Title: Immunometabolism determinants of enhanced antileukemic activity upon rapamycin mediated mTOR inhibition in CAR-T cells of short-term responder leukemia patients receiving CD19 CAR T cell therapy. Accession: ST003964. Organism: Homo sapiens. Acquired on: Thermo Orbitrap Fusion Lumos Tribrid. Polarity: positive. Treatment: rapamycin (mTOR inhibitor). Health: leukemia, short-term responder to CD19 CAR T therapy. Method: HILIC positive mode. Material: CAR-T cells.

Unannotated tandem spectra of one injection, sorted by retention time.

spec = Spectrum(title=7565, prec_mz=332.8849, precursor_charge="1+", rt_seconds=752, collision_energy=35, mass_to_charge=[313.878,296.142,253.122,159.970,125.149,119.086,117.959,101.017,91.054,80.868], y=[44.3,49.1,44.1,100.0,44.3,76.1,99.2,47.6,81.6,40.1])

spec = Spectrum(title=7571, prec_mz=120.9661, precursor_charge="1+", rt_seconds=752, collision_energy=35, mass_to_charge=[104.057,91.054,89.021], y=[100.0,75.9,76.3])

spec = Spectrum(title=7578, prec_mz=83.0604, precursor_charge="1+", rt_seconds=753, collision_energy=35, mass_to_charge=[42.034], y=[100.0])

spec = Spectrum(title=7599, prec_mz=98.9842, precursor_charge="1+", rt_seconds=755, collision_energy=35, mass_to_charge=[98.984,51.921,43.018], y=[100.0,3.1,6.9])

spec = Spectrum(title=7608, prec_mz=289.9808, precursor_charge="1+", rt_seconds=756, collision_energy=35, mass_to_charge=[244.210,172.937,172.110,137.842,106.086,105.049,88.076,67.915], y=[66.3,58.9,69.6,68.2,86.4,70.8,100.0,61.1])

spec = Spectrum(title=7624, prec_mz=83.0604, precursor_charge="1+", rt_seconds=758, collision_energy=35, mass_to_charge=[42.034], y=[100.0])

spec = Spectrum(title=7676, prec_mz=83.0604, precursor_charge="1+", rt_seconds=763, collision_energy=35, mass_to_charge=[42.034], y=[100.0])

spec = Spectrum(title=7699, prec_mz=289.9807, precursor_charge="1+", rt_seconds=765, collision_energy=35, mass_to_charge=[282.345,132.076,113.084,107.090,94.131,88.075,83.997,68.912,57.070], y=[49.0,46.7,52.6,53.5,49.9,100.0,49.8,44.3,56.6])

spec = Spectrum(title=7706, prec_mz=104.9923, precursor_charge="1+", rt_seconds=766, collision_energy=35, mass_to_charge=[99.642,90.126,87.182,74.955,64.016,49.355,42.403], y=[36.7,38.1,37.2,37.3,100.0,35.7,39.1])

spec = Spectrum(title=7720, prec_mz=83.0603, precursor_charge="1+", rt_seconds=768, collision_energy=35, mass_to_charge=[42.034], y=[100.0])

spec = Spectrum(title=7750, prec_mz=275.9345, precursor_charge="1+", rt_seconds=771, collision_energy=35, mass_to_charge=[269.842,114.029,94.971,84.044], y=[49.8,47.0,51.1,100.0])

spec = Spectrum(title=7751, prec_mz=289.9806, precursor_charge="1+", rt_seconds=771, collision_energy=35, mass_to_charge=[287.787,190.233,166.036,120.992,88.076,80.879,74.006,58.943,58.056,57.070], y=[49.5,49.9,54.5,54.6,100.0,57.7,60.3,56.8,49.6,56.2])

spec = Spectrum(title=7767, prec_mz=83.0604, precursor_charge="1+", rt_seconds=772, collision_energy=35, mass_to_charge=[42.034], y=[100.0])

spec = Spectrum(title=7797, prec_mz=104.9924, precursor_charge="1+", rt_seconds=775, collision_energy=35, mass_to_charge=[95.049,91.847,75.146,74.457,69.549,64.016,54.447,50.725,49.743,47.089], y=[47.0,42.4,35.8,35.5,36.2,87.2,33.8,100.0,38.0,47.7])

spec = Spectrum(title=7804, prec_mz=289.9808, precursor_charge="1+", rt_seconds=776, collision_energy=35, mass_to_charge=[106.086,98.859,88.075,66.047,61.088], y=[77.0,42.9,100.0,47.1,37.3])

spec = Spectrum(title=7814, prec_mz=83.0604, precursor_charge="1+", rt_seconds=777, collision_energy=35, mass_to_charge=[42.034], y=[100.0])

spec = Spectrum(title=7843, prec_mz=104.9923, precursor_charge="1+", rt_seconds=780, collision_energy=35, mass_to_charge=[103.061,92.790,89.274,87.111,81.185,74.282,70.297,64.016,50.725,42.438], y=[28.2,28.5,28.2,29.3,28.7,29.9,27.3,100.0,62.6,27.1])

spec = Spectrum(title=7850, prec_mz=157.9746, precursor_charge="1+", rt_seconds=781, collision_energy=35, mass_to_charge=[70.065,58.065,57.070,55.034], y=[22.9,100.0,21.4,15.9])

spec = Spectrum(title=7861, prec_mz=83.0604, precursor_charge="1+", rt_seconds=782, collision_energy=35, mass_to_charge=[42.034], y=[100.0])

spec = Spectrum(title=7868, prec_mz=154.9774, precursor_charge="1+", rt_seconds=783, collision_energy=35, mass_to_charge=[104.742,95.085,84.718,78.618,75.450,66.407,50.742,50.725,49.787,43.018], y=[67.8,61.2,58.6,54.5,53.5,55.0,53.8,97.2,67.0,100.0])

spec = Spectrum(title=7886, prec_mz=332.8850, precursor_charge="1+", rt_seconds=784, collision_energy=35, mass_to_charge=[268.891,250.881,206.959,159.970,156.201,149.060,117.959,91.054,58.065], y=[73.0,62.4,48.9,96.0,35.3,70.5,100.0,71.6,46.9])

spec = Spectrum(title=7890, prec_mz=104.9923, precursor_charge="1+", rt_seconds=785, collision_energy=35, mass_to_charge=[95.049,64.016,63.056,61.936], y=[41.2,100.0,29.4,30.0])

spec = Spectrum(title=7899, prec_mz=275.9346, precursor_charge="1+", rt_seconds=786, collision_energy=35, mass_to_charge=[237.516,190.453,154.308,149.630,149.619,149.608,149.597,129.467,119.777,117.276], y=[71.6,71.4,69.9,83.2,87.2,100.0,95.5,79.5,69.3,70.4])

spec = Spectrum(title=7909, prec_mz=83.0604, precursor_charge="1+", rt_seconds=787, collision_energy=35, mass_to_charge=[42.034], y=[100.0])

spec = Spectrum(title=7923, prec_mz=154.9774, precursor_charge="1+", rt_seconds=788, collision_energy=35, mass_to_charge=[109.101,108.069,95.085,95.033,72.937,67.054,43.018], y=[60.0,57.9,79.5,53.2,70.1,80.6,100.0])

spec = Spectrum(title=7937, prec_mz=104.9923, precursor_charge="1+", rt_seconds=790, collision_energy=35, mass_to_charge=[95.049,91.001,70.037,64.016], y=[55.1,32.0,32.3,100.0])

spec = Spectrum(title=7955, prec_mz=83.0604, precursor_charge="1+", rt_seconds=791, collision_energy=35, mass_to_charge=[42.034], y=[100.0])

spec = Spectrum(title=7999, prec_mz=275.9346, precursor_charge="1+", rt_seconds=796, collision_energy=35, mass_to_charge=[207.988,193.930,127.023,90.031], y=[81.1,100.0,78.3,74.2])

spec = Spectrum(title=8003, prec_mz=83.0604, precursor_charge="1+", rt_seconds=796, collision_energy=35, mass_to_charge=[42.034], y=[100.0])

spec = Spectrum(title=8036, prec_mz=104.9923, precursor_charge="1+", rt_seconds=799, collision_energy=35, mass_to_charge=[95.049,87.543,70.372,70.090,64.016,49.300,49.161,48.728,46.834,40.297], y=[60.5,27.6,29.2,33.2,100.0,26.4,31.8,25.6,29.3,27.6])
